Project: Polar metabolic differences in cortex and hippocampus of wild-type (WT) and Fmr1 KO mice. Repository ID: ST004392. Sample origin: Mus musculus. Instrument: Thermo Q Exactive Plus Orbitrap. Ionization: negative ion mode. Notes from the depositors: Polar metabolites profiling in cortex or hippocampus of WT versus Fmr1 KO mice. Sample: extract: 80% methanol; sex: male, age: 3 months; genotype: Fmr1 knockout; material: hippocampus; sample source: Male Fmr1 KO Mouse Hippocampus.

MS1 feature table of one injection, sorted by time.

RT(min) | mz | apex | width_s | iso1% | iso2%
8.44 | 431.952 | 7.3e4 | 7 | - | -
8.45 | 378.072 | 1.1e5 | 21 | - | -
8.47 | 200.056 | 5.0e5 | 30 | - | -
8.47 | 173.081 | 4.2e5 | 38 | - | -
8.47 | 379.069 | 4.1e5 | 13 | - | -
8.47 | 204.051 | 2.5e5 | 14 | - | -
8.47 | 226.102 | 1.4e5 | 9 | - | -
8.47 | 374.053 | 1.2e5 | 6 | - | -
8.47 | 249.149 | 9.3e4 | 4 | - | -
8.47 | 278.002 | 8.5e4 | 4 | - | -
8.47 | 357.027 | 8.1e4 | 6 | - | -
8.49 | 71.012 | 7.7e5 | 8 | - | -
8.49 | 251.026 | 5.0e5 | 16 | - | -
8.49 | 99.044 | 4.4e5 | 24 | - | -
8.49 | 201.021 | 3.2e5 | 11 | - | -
8.49 | 278.998 | 2.6e5 | 19 | - | -
8.49 | 286.978 | 1.9e5 | 11 | - | -
8.49 | 337.078 | 1.4e5 | 3 | - | -
8.49 | 371.083 | 1.2e5 | 4 | - | -
8.49 | 596.120 | 1.2e5 | 4 | - | -
8.49 | 273.042 | 1.2e5 | 8 | - | -
8.49 | 420.022 | 9.6e4 | 3 | - | -
8.49 | 328.128 | 7.8e4 | 14 | - | -
8.49 | 359.020 | 6.8e4 | 10 | - | -
8.51 | 175.000 | 4.2e5 | 13 | - | -
8.51 | 252.021 | 2.0e5 | 8 | - | -
8.51 | 249.008 | 1.7e5 | 14 | - | -
8.51 | 243.062 | 1.6e5 | 23 | - | -
8.51 | 491.153 | 1.1e5 | 15 | - | -
8.54 | 375.038 | 5.5e5 | 19 | - | -
8.54 | 503.042 | 2.3e5 | 15 | - | -
8.54 | 375.002 | 1.7e5 | 16 | - | -
8.56 | 999.110 | 6.8e5 | 7 | - | -
8.56 | 793.072 | 6.6e5 | 13 | - | -
8.56 | 376.032 | 5.6e5 | 13 | - | -
8.56 | 80.964 | 5.5e5 | 21 | - | -
8.56 | 918.087 | 3.9e5 | 8 | - | -
8.56 | 250.020 | 3.4e5 | 7 | - | -
8.56 | 199.169 | 3.2e5 | 13 | - | -
8.56 | 97.149 | 3.2e5 | 24 | - | -
8.56 | 73.028 | 2.2e5 | 6 | - | -
8.56 | 83.233 | 2.1e5 | 6 | - | -
8.56 | 322.021 | 1.3e5 | 20 | - | -
8.56 | 397.007 | 1.3e5 | 6 | - | -
8.56 | 558.133 | 1.2e5 | 3 | - | -
8.56 | 253.013 | 1.1e5 | 8 | - | -
8.56 | 262.087 | 1.1e5 | 25 | - | -
8.56 | 429.956 | 9.8e4 | 18 | - | -
8.56 | 521.034 | 2.3e5 | 21 | - | -
8.56 | 646.048 | 8.8e4 | 15 | - | -
8.56 | 396.018 | 7.7e4 | 20 | - | -
8.58 | 116.070 | 8.2e5 | 96 | - | -
8.58 | 127.002 | 4.9e5 | 14 | - | -
8.58 | 131.034 | 4.1e5 | 34 | - | -
8.58 | 196.028 | 3.0e5 | 21 | - | -
8.58 | 365.036 | 1.9e5 | 11 | - | -
8.58 | 628.059 | 1.9e5 | 15 | - | -
8.58 | 425.054 | 1.6e5 | 11 | - | -
8.58 | 549.062 | 1.5e5 | 13 | - | -
8.58 | 311.169 | 1.3e5 | 7 | - | -
8.58 | 321.130 | 1.1e5 | 18 | - | -
8.59 | 418.027 | 3.8e5 | 13 | - | -
8.59 | 627.064 | 3.0e5 | 14 | - | -
8.59 | 550.068 | 1.2e5 | 10 | - | -
8.61 | 76.969 | 7.9e5 | 56 | - | -
8.61 | 931.151 | 3.7e5 | 11 | - | -
8.61 | 80.955 | 2.7e5 | 13 | - | -
8.61 | 293.012 | 1.3e5 | 10 | - | -
8.61 | 411.983 | 1.1e5 | 21 | - | -
8.61 | 466.124 | 7.2e4 | 20 | - | -
8.63 | 174.114 | 3.6e5 | 7 | - | -
8.63 | 249.035 | 1.5e5 | 7 | - | -
8.63 | 484.110 | 1.3e5 | 15 | - | -
8.63 | 233.154 | 1.0e5 | 3 | - | -
8.63 | 272.008 | 1.0e5 | 6 | - | -
8.65 | 808.133 | 4.6e5 | 8 | - | -
8.65 | 111.007 | 2.6e5 | 4 | - | -
8.65 | 281.045 | 2.0e5 | 23 | - | -
8.65 | 98.023 | 2.0e5 | 7 | - | -
8.65 | 350.114 | 1.7e5 | 18 | - | -
8.65 | 435.091 | 1.4e5 | 7 | - | -
8.65 | 301.967 | 1.4e5 | 18 | - | -
8.65 | 432.128 | 1.0e5 | 15 | - | -
8.66 | 559.100 | 7.0e4 | 14 | - | -
8.68 | 556.106 | 7.7e5 | 15 | - | -
8.68 | 174.027 | 7.1e5 | 4 | - | -
8.68 | 681.121 | 5.8e5 | 14 | - | -
8.68 | 807.135 | 5.4e5 | 15 | - | -
8.68 | 396.006 | 2.8e5 | 21 | - | -
8.68 | 589.092 | 2.6e5 | 14 | 17 | -
8.68 | 306.048 | 1.7e5 | 6 | - | -
8.68 | 548.045 | 1.5e5 | 27 | - | -
8.68 | 507.115 | 9.1e4 | 20 | - | -
8.68 | 306.135 | 7.7e4 | 7 | - | -
8.68 | 341.109 | 7.3e4 | 8 | - | -
8.70 | 174.055 | 6.0e5 | 4 | - | -
8.70 | 557.104 | 4.8e5 | 14 | 41 | -
8.70 | 932.149 | 4.1e5 | 13 | - | -
8.70 | 175.100 | 2.5e5 | 10 | - | -
8.70 | 358.058 | 1.3e5 | 14 | - | -
